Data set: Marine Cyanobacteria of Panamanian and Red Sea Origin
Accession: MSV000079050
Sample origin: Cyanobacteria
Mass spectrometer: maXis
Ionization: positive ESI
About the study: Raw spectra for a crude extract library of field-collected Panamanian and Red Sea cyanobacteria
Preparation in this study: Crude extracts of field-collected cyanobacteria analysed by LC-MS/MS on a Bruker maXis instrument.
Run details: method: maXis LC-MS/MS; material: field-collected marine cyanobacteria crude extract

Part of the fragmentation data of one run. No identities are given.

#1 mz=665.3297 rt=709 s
665.333 100
559.268 45
560.274 21
619.291 18
587.263 16
550.289 15
577.279 14
620.298 11
549.288 9
504.249 8
503.242 8
561.279 7
589.272 6
663.503 6
461.243 6
521.261 6
458.240 6
485.228 6
520.244 5
460.223 5
661.536 5
662.494 5
429.090 5
661.455 5
563.274 5
495.272 5
558.983 5
486.238 5

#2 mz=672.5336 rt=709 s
672.537 100
529.370 55
670.294 50
670.374 43
669.397 36
670.260 31
670.446 30
401.231 29
670.500 28
610.477 27
656.515 27
461.253 26
655.496 26
670.594 25
277.210 25
611.472 24
314.217 23
578.193 23
105.068 23
596.416 23
146.122 23
253.168 23
524.300 22
147.080 22
335.221 21
431.083 21
670.903 21
522.270 21

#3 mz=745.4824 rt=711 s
745.484 100
467.350 47
491.261 39
161.090 31
492.259 22
495.294 18
743.565 14
146.119 12
437.121 11
307.239 11
378.289 10
550.520 10
342.298 9
137.130 9
742.528 9
203.056 9
468.346 9
568.530 8
743.479 8
468.236 8
175.111 8
221.188 8
727.535 8
303.130 8
191.075 8
433.152 8
108.088 8
163.145 8

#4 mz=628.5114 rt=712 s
628.512 100
625.419 57
626.856 56
485.346 51
626.453 35
133.082 34
486.333 33
612.497 31
625.452 30
161.095 28
231.196 26
125.000 24
221.123 23
352.245 23
183.191 23
359.208 23
626.357 23
184.102 22
397.160 22
610.756 22
339.137 21
439.254 20
419.271 19
169.022 18
608.437 18
145.103 17
626.600 17
185.097 16

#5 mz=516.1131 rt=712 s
516.113 100
116.054 16
275.907 16
513.415 15
229.970 10
278.139 9
250.143 9
277.904 8
231.971 8
452.176 8
408.279 7
157.911 7
200.908 6
514.533 6
296.146 5
228.962 5
276.910 5
453.164 5
514.404 5

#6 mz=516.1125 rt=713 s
516.113 100
116.052 39
229.973 18
275.906 17
513.408 13
228.967 11
369.107 10
277.906 10
146.116 10
202.908 9
296.151 9
453.160 9
514.412 9
238.969 8
452.167 8
227.962 7
231.969 7
451.158 7
454.168 7
148.024 7
135.115 6
209.117 5
230.960 5
514.525 5
191.104 5
251.137 5
513.343 5
514.321 5

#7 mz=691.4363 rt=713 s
691.437 100
251.091 44
688.466 27
233.078 21
689.480 18
205.088 17
579.310 15
689.502 14
519.291 11
189.089 11
269.132 11
689.510 10
631.420 10
177.085 9
252.100 9
253.100 8
161.090 8
270.103 8
633.426 7
325.166 7
223.098 7
681.406 6
207.103 6
384.083 6
643.272 6
326.174 6
682.406 6
307.163 5

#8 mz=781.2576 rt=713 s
483.196 100
781.264 88
484.200 49
116.051 42
358.979 34
485.192 29
486.186 21
778.495 18
327.008 14
295.130 13
632.227 12
779.526 10
283.031 10
311.262 10
329.006 10
481.269 9
360.976 9
296.121 8
362.972 8
721.529 8
119.085 7
761.603 7
136.116 7
572.301 7
633.219 7
161.063 7
487.210 7
263.131 7

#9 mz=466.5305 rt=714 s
466.535 100
270.313 13
214.251 11
464.323 9
427.349 8
464.506 7
447.419 7
451.442 5
463.397 5
240.269 5
298.349 4

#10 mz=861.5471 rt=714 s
415.174 100
527.297 96
693.362 93
471.236 87
749.424 52
528.303 35
637.299 33
750.424 32
472.243 32
694.362 27
731.416 26
163.110 26
416.180 23
619.286 17
563.230 17
149.060 17
638.299 16
695.365 14
675.351 13
205.117 13
582.242 12
751.430 11
859.543 11
676.349 10
267.122 10
861.548 10
473.247 10
165.121 9

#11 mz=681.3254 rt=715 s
681.325 100
593.277 66
678.497 44
594.280 43
677.493 36
503.245 29
549.284 26
679.501 18
635.281 17
550.282 12
504.247 11
678.429 8
158.108 7
595.288 7
165.132 7
186.091 7
251.093 7
505.238 6
679.419 6
530.223 6
576.265 6
646.530 6
605.415 5
607.307 5
596.277 5
522.296 5
638.309 5
203.034 5

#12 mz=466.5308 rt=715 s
466.534 100
451.451 8
270.310 6
146.121 6
391.115 6
197.118 5
130.159 5
464.331 5
212.203 5
187.079 5
390.366 4
391.383 4
214.248 4
242.278 4
450.422 4
137.129 3

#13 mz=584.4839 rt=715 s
582.325 100
463.294 93
315.185 73
582.836 70
584.490 64
442.322 60
243.143 60
249.159 46
193.046 44
134.009 44
238.188 42
173.132 41
247.198 40
267.211 39
582.396 39
345.318 38
161.136 38
232.134 38
163.150 37
294.314 37
211.058 36
570.453 31
441.322 30
191.135 30
186.083 29
282.278 28
284.212 26
453.327 26

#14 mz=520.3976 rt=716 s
520.397 100
250.143 23
397.290 19
271.155 18
278.136 18
296.150 17
232.131 10
165.096 10
149.094 10
209.117 10
518.362 9
251.149 8
408.284 8
518.395 6
311.164 6
119.089 6
517.428 6
517.363 5
260.130 5
190.115 5
191.098 5
208.131 4

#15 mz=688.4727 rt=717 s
688.477 100
251.092 96
269.102 72
187.075 49
205.086 43
233.078 40
576.348 33
519.297 33
631.418 29
632.420 28
189.088 28
223.095 28
571.397 25
270.106 25
308.148 24
686.461 24
459.280 21
685.439 20
234.085 20
579.324 20
325.166 18
207.101 18
685.357 17
244.136 16
521.185 16
317.167 15
252.093 15
159.083 15

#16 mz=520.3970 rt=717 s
520.400 100
250.147 36
191.103 22
397.294 22
296.145 19
149.096 16
518.370 11
278.144 10
443.236 9
149.115 8
192.110 8
340.219 8
517.361 8
279.139 7
249.948 7
283.262 7
417.233 7
470.434 7
190.122 7
190.902 7
216.147 7
353.108 7
408.273 6
409.277 6
163.108 6
214.136 6
271.155 6
188.116 6

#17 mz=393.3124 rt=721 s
393.314 100
241.155 17
149.023 16
309.215 10
173.095 9
196.121 9
215.146 8
183.114 7
171.119 7
214.138 7
197.133 7
157.098 7
121.062 6
139.150 6
228.148 6
97.062 6
119.079 6
131.084 6
200.150 6
255.182 6
109.101 6
229.156 5
195.110 5
209.139 5
254.158 5
242.159 5
171.081 5
275.175 5

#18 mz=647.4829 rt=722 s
647.481 100
645.422 19
645.478 14
499.215 10
225.163 9
628.451 9
243.128 9
110.061 9
265.152 9
349.708 9
281.171 8
487.236 8
501.217 8
610.492 7
644.562 7
266.294 6
645.539 6
500.225 6
296.202 6

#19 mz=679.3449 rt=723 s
679.344 100
559.272 77
633.308 27
560.272 27
587.262 21
634.303 21
473.233 18
677.492 17
577.273 16
676.472 14
486.246 13
561.283 13
550.289 11
677.441 11
515.247 11
635.302 11
675.460 11
411.269 11
549.288 10
513.223 10
488.264 10
381.236 9
521.426 9
417.189 9
308.144 8
455.394 8
578.288 8
420.673 8

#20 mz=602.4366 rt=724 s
225.077 100
433.257 50
207.066 49
179.072 49
602.445 44
545.382 32
161.058 27
411.275 23
321.134 21
189.054 20
299.151 16
493.276 15
151.074 15
600.418 14
523.393 12
490.312 11
226.078 11
546.388 11
197.079 8
163.073 8
567.418 7
376.181 7
494.286 7
434.260 7
91.050 7
133.063 6
148.048 6
599.573 6

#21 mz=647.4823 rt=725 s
647.485 100
645.475 10
107.092 9
645.394 9
311.221 9
135.117 8
213.179 8
600.708 8
370.249 8
645.541 8
151.157 7
199.145 7
139.145 7
601.493 7
644.489 7
207.134 7
121.101 6
500.228 6
366.373 6
626.585 6
501.227 6
369.162 5
549.493 5
367.106 5

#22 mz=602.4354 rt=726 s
225.076 100
602.441 58
207.065 38
433.256 37
545.381 37
179.070 31
490.314 27
600.425 23
161.058 23
189.055 20
493.275 18
281.137 14
434.260 13
411.276 13
151.075 12
197.080 12
133.063 11
378.191 10
321.128 10
226.076 9
546.389 9
208.071 8
523.393 7
171.112 7
163.077 7
491.319 7
412.276 6
265.067 6

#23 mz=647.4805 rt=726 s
647.483 100
615.455 13
159.119 9
627.468 8
644.530 8
644.965 8
500.236 7
122.065 7
121.062 7
178.195 7
147.110 7
645.476 7
379.274 7
166.137 6
605.379 6
644.456 6
171.111 6
499.222 6
146.108 6
323.068 5
371.136 5
481.214 5
503.291 5
165.153 5

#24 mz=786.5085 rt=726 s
786.509 100
726.503 27
784.606 25
318.172 17
282.149 17
727.511 16
346.160 15
728.519 13
508.172 12
614.365 12
674.380 12
254.155 11
364.188 11
347.164 10
328.147 9
469.352 9
670.410 9
783.471 9
782.597 9
329.157 8
301.156 7
705.531 7
300.158 7
554.329 7
131.084 7
749.538 6
184.072 6
593.408 6

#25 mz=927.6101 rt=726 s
927.617 100
593.273 16
924.659 11
607.254 11
653.298 8
925.690 8
923.670 7
885.550 7
923.014 6
923.542 6
925.590 6
566.236 6
299.736 6
923.636 6
885.617 6
924.536 5
593.329 5
606.240 5
503.242 5
565.243 4
477.275 4

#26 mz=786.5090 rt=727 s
786.513 100
726.489 23
346.166 21
318.169 16
328.158 10
283.149 9
784.599 8
666.473 8
300.160 7
614.362 7
273.164 7
323.157 7
272.167 6
282.148 6
310.142 6
510.215 6
727.506 6
420.238 6
301.159 5
783.553 5
547.391 5
593.411 5
667.463 5
388.273 4
612.345 4
554.421 4
674.388 4
705.548 4

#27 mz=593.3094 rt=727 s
593.311 100
564.272 40
565.275 16
422.244 16
407.221 14
566.289 12
476.219 11
478.234 10
477.227 10
504.251 9
355.083 8
421.234 8
535.258 7
423.249 7
548.264 7
547.279 6
183.110 6
536.279 6
549.236 6
590.441 6
334.236 6
479.229 6
591.383 6
354.770 5
522.253 5
591.497 5
591.433 5
480.244 5

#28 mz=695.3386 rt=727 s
695.344 100
593.278 62
691.513 28
503.242 26
594.274 22
550.291 21
549.282 20
693.477 19
692.516 15
504.249 14
692.467 13
693.456 13
649.300 12
691.435 11
262.252 9
576.275 8
680.540 8
575.261 7
595.284 7
651.301 6
396.277 6
233.079 6
693.369 6
249.077 5
387.149 5
621.316 5
177.166 5
566.280 5

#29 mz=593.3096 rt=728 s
593.312 100
564.273 62
565.277 44
422.244 26
421.238 19
566.278 16
508.282 15
477.227 14
478.234 11
476.221 11
407.226 10
423.248 9
550.242 9
450.273 7
591.501 6
591.454 6
509.247 6
488.255 5
475.203 5
536.286 5
123.117 5
590.400 5
590.437 5
549.262 4
191.141 4
304.107 4
505.254 4
435.267 4

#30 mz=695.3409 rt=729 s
695.343 100
593.276 63
594.275 28
549.281 23
503.240 21
691.504 16
595.281 13
692.516 12
550.287 11
693.516 10
649.310 9
504.250 8
575.266 7
622.326 7
551.286 7
548.244 6
691.439 6
693.476 5
262.252 5
693.620 5
565.262 4
225.071 4
501.232 4
528.259 3
188.082 3
146.123 3
693.364 3
693.427 3

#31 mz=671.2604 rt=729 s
671.265 100
653.248 60
593.229 44
621.227 35
594.236 21
655.248 19
624.222 18
595.233 18
654.259 13
508.186 13
521.196 13
623.230 13
625.242 12
548.198 12
668.588 12
596.232 11
493.182 10
577.234 10
669.009 10
669.296 10
669.526 10
668.436 10
333.212 9
520.165 9
669.627 9
586.256 9
533.176 8
507.199 8

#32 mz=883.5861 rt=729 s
883.584 100
609.262 16
880.610 14
146.119 14
879.620 14
881.626 11
549.247 11
560.214 9
879.534 9
591.255 9
407.379 8
147.118 8
345.266 8
608.256 8
880.665 7
881.513 7
607.283 6
610.295 5
880.551 5
503.234 5
593.259 5
548.218 5
881.585 5
419.269 5
547.510 5
465.306 5

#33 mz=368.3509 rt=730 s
368.352 100
200.164 46
366.373 37
144.103 31
182.155 26
284.292 21
201.168 18
158.117 12
126.092 9
326.301 8
285.300 8
126.127 7
164.142 7
108.078 6
45.948 6
183.153 5
145.107 5
109.098 4

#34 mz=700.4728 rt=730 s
700.474 100
640.453 21
320.151 16
641.462 15
528.330 14
292.153 14
256.132 11
588.347 10
274.141 10
696.354 8
698.513 8
228.134 8
393.147 8
321.155 7
698.778 7
319.161 7
293.155 7
302.143 6
416.200 6
417.200 6
246.141 6
444.316 6
643.752 6
689.206 6
364.194 5
220.139 5
697.404 5
161.063 5

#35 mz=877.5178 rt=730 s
877.525 100
841.649 17
873.562 14
875.652 14
875.559 12
116.049 11
874.578 11
151.049 10
464.306 10
874.609 10
874.710 10
605.405 9
840.647 9
508.336 9
525.249 9
874.536 8
559.278 8
296.141 8
549.207 7
391.013 7
297.179 7
345.155 7
455.221 7
789.479 6
556.227 6
569.276 6
875.507 6
401.265 6

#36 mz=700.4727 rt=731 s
700.477 100
320.150 25
528.339 22
640.452 19
416.205 15
641.454 12
256.133 11
274.145 10
588.350 10
302.138 7
321.157 6
529.335 6
589.349 6
292.154 5
642.454 5
417.200 5
228.137 4
165.056 4
472.266 4
258.144 4
303.143 4
697.516 4
229.123 4
261.115 3
531.300 3
265.100 3
585.426 3
698.355 3

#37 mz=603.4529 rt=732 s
603.459 100
601.456 30
313.329 13
381.149 12
600.451 12
601.303 12
243.078 10
434.247 10
179.082 10
411.283 10
600.503 10
493.276 9
490.304 8
207.062 8
437.244 8
545.374 8
433.252 7
376.679 7
123.119 7
601.351 7
561.296 7
569.342 7
546.378 7
379.188 6
444.483 6
264.268 6
161.127 6
208.062 6

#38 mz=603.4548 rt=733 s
603.457 100
601.433 21
207.063 16
225.073 16
600.424 15
551.409 11
463.300 10
433.247 9
119.090 9
145.101 9
222.136 9
247.148 9
455.331 9
601.589 9
107.087 8
583.450 8
586.457 7
229.124 7
273.158 7
109.098 7
151.073 6
488.299 6
490.308 6
585.495 6
179.069 6
363.176 6
433.325 6
600.597 6

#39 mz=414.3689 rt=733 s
414.372 100
395.363 13

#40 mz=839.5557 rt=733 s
839.559 100
837.482 12
836.490 10
583.263 9
837.540 9
835.623 8
836.633 8
770.533 8
836.572 7
272.186 7
276.095 7
669.452 7
162.130 6
548.248 6
309.233 6
584.250 5
519.355 5
837.616 4
803.574 4

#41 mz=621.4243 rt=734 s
621.427 100
619.410 15
619.462 14
121.098 10
618.453 10
529.363 7
542.141 7
233.175 7
515.362 7
172.081 7
340.241 7
313.192 7
602.523 7
119.081 6
219.096 6
618.408 6
365.186 6
123.084 6
253.073 5
530.363 5
320.149 5
277.133 4

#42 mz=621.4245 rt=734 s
621.426 100
619.419 22
193.086 10
529.369 9
619.481 9
149.095 8
619.378 7
320.150 7
116.053 6
618.501 6
281.271 6
197.133 5
217.196 5
305.242 4
250.248 4
485.366 4
332.238 4
405.277 4

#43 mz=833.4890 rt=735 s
833.490 100
419.269 24
463.303 15
401.268 13
481.218 12
831.554 12
796.627 12
831.600 12
151.044 11
348.152 8
447.286 8
464.323 8
543.279 7
434.178 7
830.519 6
455.220 6
393.171 6
420.285 6
814.588 6
409.214 5
507.159 5
659.416 5
375.241 5

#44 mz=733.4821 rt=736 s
733.487 100
561.341 31
253.071 18
279.088 16
383.204 15
731.538 13
562.345 13
730.530 12
468.347 12
392.385 10
467.338 10
621.364 10
673.460 9
674.467 9
147.050 8
163.119 8
307.185 8
619.402 8
384.219 7
163.075 7
731.415 7
181.048 7
187.076 7
153.054 6
455.175 6
714.482 6
563.363 6
235.092 6

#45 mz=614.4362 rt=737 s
614.438 100
502.311 39
390.190 14
150.042 14
503.317 13
116.051 6
165.127 6
391.191 5
504.323 5
309.244 5
611.384 5
428.237 5
197.131 4
203.135 4
316.116 4
500.261 4
237.159 4
582.438 4
612.536 4
559.375 4
129.053 4
133.100 4
105.073 4
612.382 4
312.264 4
446.248 4
595.416 4
311.256 3

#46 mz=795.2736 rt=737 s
795.279 100
497.213 53
499.210 35
327.008 22
329.011 22
792.572 18
498.211 15
793.566 15
791.496 14
646.249 14
648.240 13
793.526 12
792.494 11
791.556 10
116.053 10
360.984 10
584.307 9
493.286 8
124.079 8
328.013 8
544.445 8
561.195 8
792.453 8
192.143 7
358.977 7
239.246 7
294.160 7
453.249 7

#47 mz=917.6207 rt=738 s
917.629 100
915.598 35
591.259 28
914.589 24
747.505 21
247.202 20
551.350 19
507.322 18
637.289 16
445.293 15
614.442 15
531.250 14
569.274 13
900.569 13
463.300 13
899.552 13
913.612 12
913.679 12
890.253 12
914.520 12
371.164 12
256.792 11
257.034 11
544.359 11
128.110 11
181.049 11
543.274 11
607.272 11

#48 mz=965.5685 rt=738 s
965.572 100
507.333 19
247.203 10
613.316 10
445.304 10
402.256 8
962.873 8
299.371 7
209.118 7
595.390 7
657.331 7
644.208 7
508.327 6
291.232 6
643.194 6
367.112 6
961.635 6
962.629 6
944.609 6
614.308 5
963.598 5
325.116 5
419.267 5
560.212 5
525.247 5
534.340 5
558.201 5

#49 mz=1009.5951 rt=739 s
1009.600 100
552.367 9
551.350 8
1006.679 7
534.341 7
657.336 6
990.625 6
424.319 6
1005.592 5
533.339 5
577.361 5
988.613 5
595.370 5
507.335 4
1007.751 4
419.284 4
490.312 4
489.319 4
1007.565 4
658.348 3
1005.700 3

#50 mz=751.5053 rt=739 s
751.507 100
749.535 19
747.504 15
748.547 15
747.554 12
495.326 12
235.056 11
271.076 10
748.509 10
384.215 10
550.298 8
330.155 8
536.824 7
235.122 7
278.220 7
348.251 7
295.189 6
709.379 5
253.075 5
469.272 5
738.604 5
163.078 5

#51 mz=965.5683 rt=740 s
965.569 100
489.324 17
595.371 12
962.642 9
961.620 8
551.364 7
463.293 7
490.318 7
507.322 6
657.334 6
962.559 6
401.275 6
555.198 6
222.782 6
559.209 5
963.614 5
445.288 5
525.260 5
552.352 5
614.316 4
962.698 4
960.705 4
508.336 4
520.250 4
570.299 4
551.421 4
569.263 4
613.340 4
